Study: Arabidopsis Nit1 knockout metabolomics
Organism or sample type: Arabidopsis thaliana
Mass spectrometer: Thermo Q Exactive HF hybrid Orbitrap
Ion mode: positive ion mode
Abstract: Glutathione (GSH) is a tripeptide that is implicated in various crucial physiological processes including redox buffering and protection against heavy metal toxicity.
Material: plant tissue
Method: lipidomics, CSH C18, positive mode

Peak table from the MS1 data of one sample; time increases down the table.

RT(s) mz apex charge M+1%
249 812.5795 9.9e5 1 56
249 521.4570 8.0e5 - -
249 958.6462 6.0e5 1 79
250 790.5604 4.6e6 1 48
250 904.5996 3.8e6 1 41
250 188.6313 2.6e6 - -
250 188.6367 1.7e6 - -
250 698.4754 1.3e6 1 47
250 188.8821 1.3e6 - -
250 188.8875 8.2e5 - -
250 748.5402 6.6e5 - -
250 313.2740 6.5e5 - -
250 670.4691 3.3e6 1 44
250 590.4858 1.3e6 - -
250 190.6287 9.4e5 - -
250 554.4940 8.5e5 - -
250 716.5250 8.0e5 1 48
250 143.3693 7.3e5 - -
250 551.4250 6.0e5 - -
250 190.6341 5.5e5 - -
250 832.6084 5.1e5 1 32
250 686.4757 2.9e6 1 36
250 214.1021 9.8e5 - -
251 435.3602 6.5e5 - -
251 447.3474 5.6e5 - -
251 604.4931 1.4e6 - -
251 597.4901 7.7e5 - -
251 159.0112 7.6e5 - -
251 192.8723 6.0e5 - -
251 934.5692 5.8e5 - -
252 191.8840 4.8e6 - -
252 793.5592 4.7e6 - -
252 191.8896 3.3e6 - -
252 788.5460 2.2e6 1 69
252 810.5391 2.0e6 1 52
252 836.6260 1.6e6 - -
252 731.5110 1.2e6 - -
252 772.5471 9.1e5 - -
252 788.4784 9.1e5 - -
252 146.8677 8.0e5 - -
252 836.5801 7.3e5 - -
252 235.2059 5.8e5 - -
252 749.5202 4.8e6 1 44
252 599.5049 2.1e6 1 48
252 808.5558 1.6e6 1 48
252 340.3578 1.3e6 - -
252 146.8641 1.2e6 - -
252 307.2271 3.6e6 1 29
252 366.3732 2.1e6 - -
252 233.1902 1.1e6 - -
253 547.4727 2.0e6 - -
254 184.0736 4.9e6 - -
254 780.9499 3.3e6 - -
254 736.5141 2.5e6 - -
254 257.2113 4.3e6 - -
254 780.1629 4.3e6 - -
254 195.6422 3.2e6 - -
254 439.3787 3.1e6 - -
254 807.6784 3.0e6 - -
254 124.9999 1.6e6 - -
254 457.3895 1.0e6 - -
254 755.7278 1.0e6 - -
254 195.8876 7.3e5 - -
254 754.7757 2.6e6 - -
256 961.5882 4.8e6 - -
256 686.4766 4.6e6 1 47
256 239.1535 1.8e6 - -
256 304.2139 1.8e6 - -
256 239.1608 1.4e6 - -
256 239.4048 8.9e5 - -
256 429.3733 2.5e6 - -
256 739.5115 2.3e6 - -
257 337.2742 3.7e6 - -
257 451.3577 3.4e6 - -
257 631.5116 1.2e6 - -
257 793.1618 1.1e6 - -
257 757.5248 3.3e6 - -
257 819.5718 3.2e6 - -
257 153.3678 3.1e6 - -
257 333.2427 2.8e6 - -
257 153.3717 2.0e6 - -
257 261.2214 1.7e6 - -
257 503.3738 1.6e6 - -
257 153.6188 1.2e6 - -
257 153.6223 7.5e5 - -
258 304.2086 2.2e6 - -
258 630.5092 2.0e6 - -
258 792.9796 1.9e6 - -
258 497.3111 1.5e6 - -
258 353.2688 5.1e5 - -
259 862.6415 1.4e6 1 54
259 143.3693 2.1e6 - -
259 143.3729 1.4e6 - -
259 311.2585 1.0e6 - -
259 425.8017 4.9e6 2 55
259 190.6287 2.4e6 - -
259 767.4854 2.0e6 - -
259 190.6341 1.6e6 - -
259 417.3157 1.5e6 - -
259 190.8796 1.2e6 - -
